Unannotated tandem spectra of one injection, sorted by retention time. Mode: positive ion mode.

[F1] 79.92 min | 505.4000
strong (>30%): 445.214 487.423 488.293 497.086
medium (5-30%): 235.181 349.273 377.127 428.284 429.388 443.269 446.147 446.989 459.186 469.461 470.384 473.181 477.354 496.113

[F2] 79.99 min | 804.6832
strong (>30%): 183.977
medium (5-30%): 621.519 663.632 744.843 761.677 786.734 787.605
weak (<5%): 186.052 219.149 485.589 566.504 655.273 660.516 681.707 696.525 724.513 730.646 746.798

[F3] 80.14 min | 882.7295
strong (>30%): 183.957
medium (5-30%): 581.795 609.637 615.562 697.234 731.580 797.891 822.570 823.735 826.592 840.193 864.314 865.096 866.032
weak (<5%): 505.540 608.658 782.692 820.706

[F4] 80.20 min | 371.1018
strong (>30%): 285.009
medium (5-30%): 111.044 149.045 195.036 266.999 281.051 299.061 355.069
weak (<5%): 101.059 106.086 116.968 129.055 151.041 167.056 268.978 283.048 301.059

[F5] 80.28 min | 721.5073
strong (>30%): 184.037 703.615
medium (5-30%): 185.064 468.779 533.472 580.502 595.401 641.946 659.759 661.021 661.675 662.886 663.538 677.510 686.447 702.730 704.559 712.234

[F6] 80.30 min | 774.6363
strong (>30%): 183.986
medium (5-30%): 586.480 756.655
weak (<5%): 185.060 495.305 642.940 685.944 691.444 714.637 717.258 731.717 746.773 749.743 757.733 766.206

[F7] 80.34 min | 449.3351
strong (>30%): 389.062 391.198 431.318
medium (5-30%): 141.074 142.150 289.034 290.130 291.179 307.289 390.097 392.369 393.221 405.386 406.235 407.399 413.360 432.266 433.061

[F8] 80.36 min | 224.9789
strong (>30%): 168.160 207.250
medium (5-30%): 111.929 113.147 163.211 164.208 165.214 179.122 181.046 182.951 184.143 195.004 197.171 208.094 208.893

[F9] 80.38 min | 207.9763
strong (>30%): 133.013 151.094 162.888 165.138 166.211 167.038 189.213 190.134 191.093
medium (5-30%): 98.981 137.104 148.027 164.103 180.090

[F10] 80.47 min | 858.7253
strong (>30%): 184.040 841.562
medium (5-30%): 185.045 593.685 691.294 773.475 798.457 800.117 840.578 846.739
weak (<5%): 186.025 561.493 587.967 789.212 814.077 817.077 820.586 823.284

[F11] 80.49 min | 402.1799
strong (>30%): 383.429 384.213 385.247
medium (5-30%): 203.163 212.069 247.310 283.273 308.242 311.345 325.939 342.075 343.074 344.196 356.259 361.062 365.383 366.398 367.103

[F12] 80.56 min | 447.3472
strong (>30%): 141.073 289.083 307.171
medium (5-30%): 99.108 148.961 429.347
weak (<5%): 387.109 388.201 389.111 405.309 430.324

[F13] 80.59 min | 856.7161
strong (>30%): 183.960
medium (5-30%): 838.631
weak (<5%): 592.689 796.639 839.536

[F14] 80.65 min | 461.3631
strong (>30%): 401.079 443.266 444.298
medium (5-30%): 141.122 155.148 289.203 303.026 307.196 321.271 376.219 402.249 403.175 405.217 415.253 419.354 425.292 452.318 452.956

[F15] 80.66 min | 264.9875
strong (>30%): 222.976 223.978 264.987
medium (5-30%): 221.992 224.979
weak (<5%): 247.972

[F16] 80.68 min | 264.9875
strong (>30%): 247.196
medium (5-30%): 137.112 149.007 163.102 165.137 166.986 181.051 191.180 205.123 206.104 207.114 209.129 219.156 222.150 229.145 237.192 246.210 248.137

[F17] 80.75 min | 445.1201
strong (>30%): 427.348 429.085
medium (5-30%): 233.039 249.236 283.331 293.235 311.344 316.248 347.173 357.437 371.382 373.337 384.180 385.317 386.243 402.410 426.493 428.251

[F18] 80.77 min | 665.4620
strong (>30%): 609.435
medium (5-30%): 553.341 608.447 647.475 648.505
weak (<5%): 552.269 607.019 656.925

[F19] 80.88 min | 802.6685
strong (>30%): 184.008
medium (5-30%): 784.547
weak (<5%): 546.703 574.698 594.074 741.182 759.436 760.548 767.756 785.605

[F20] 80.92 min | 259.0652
strong (>30%): 199.137 241.122 242.143
medium (5-30%): 90.057 143.149 159.142 175.193 185.220 187.224 198.150 201.066 203.257 213.126 215.095 217.175 230.292 231.208 249.726

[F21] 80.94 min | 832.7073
strong (>30%): 184.095
medium (5-30%): 185.109 186.011 281.056 355.148 706.971 726.603 744.708 745.721 750.441 760.720 772.057 788.028 796.452 800.514 814.262 815.056 823.432

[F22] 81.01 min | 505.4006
strong (>30%): 445.254 487.423 488.366
medium (5-30%): 446.222 447.152 459.420 461.232 469.300 489.332 496.709 497.419
weak (<5%): 193.053 309.258 333.374 420.383 449.184 464.264 470.280

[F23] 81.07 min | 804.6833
strong (>30%): 184.114
medium (5-30%): 185.047 591.455 621.733 744.615 745.645 786.540 787.707
weak (<5%): 380.465 465.977 492.349 566.411 579.526 605.537 615.560 670.381 759.049 795.810

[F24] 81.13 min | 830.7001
strong (>30%): 184.016
medium (5-30%): 812.524
weak (<5%): 185.115 574.587 770.871 771.743 772.740 813.499

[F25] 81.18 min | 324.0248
strong (>30%): 263.992 264.963
medium (5-30%): 305.272 306.266 307.209
weak (<5%): 180.032 218.088 267.125 268.224 280.059 282.257 293.758 296.285

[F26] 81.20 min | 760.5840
strong (>30%): 183.991
medium (5-30%): 280.926 283.122 505.088 547.426 700.114 742.609 743.643
weak (<5%): 281.988 429.123 431.145 503.193 504.341 698.541 701.087 715.172 724.568 725.602

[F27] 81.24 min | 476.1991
strong (>30%): 459.256
medium (5-30%): 369.183 416.171 457.493 458.493
weak (<5%): 295.111 417.210 418.295 420.281 433.475 443.193

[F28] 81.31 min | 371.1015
strong (>30%): 285.009
medium (5-30%): 111.044 149.045 195.036 266.999 268.978 281.051 299.061 355.069
weak (<5%): 101.060 106.086 116.968 129.055 151.042 167.055 283.047 301.057

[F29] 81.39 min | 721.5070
strong (>30%): 183.972 703.607
medium (5-30%): 185.039 547.447 595.340 618.743 658.261 660.217 661.283 662.026 662.874 663.691 665.606 677.345 679.441 685.598 702.809 704.481

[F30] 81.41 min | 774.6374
strong (>30%): 184.063
medium (5-30%): 756.686 757.641 766.555
weak (<5%): 503.387 633.794 714.059 728.730 731.636 732.425 765.480

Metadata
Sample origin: Homo sapiens
Mass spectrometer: LTQ Orbitrap Velos
Material: cultured lung cells, lipid extract
Strain: Calu-3
Extract: MPLEx chloroform/methanol, organic phase (lipids)
Treatment: mock infection
Time: 0 h
Method: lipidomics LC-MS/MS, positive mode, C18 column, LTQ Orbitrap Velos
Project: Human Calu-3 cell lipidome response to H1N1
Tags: omics, lipidomics, H7N9
MassIVE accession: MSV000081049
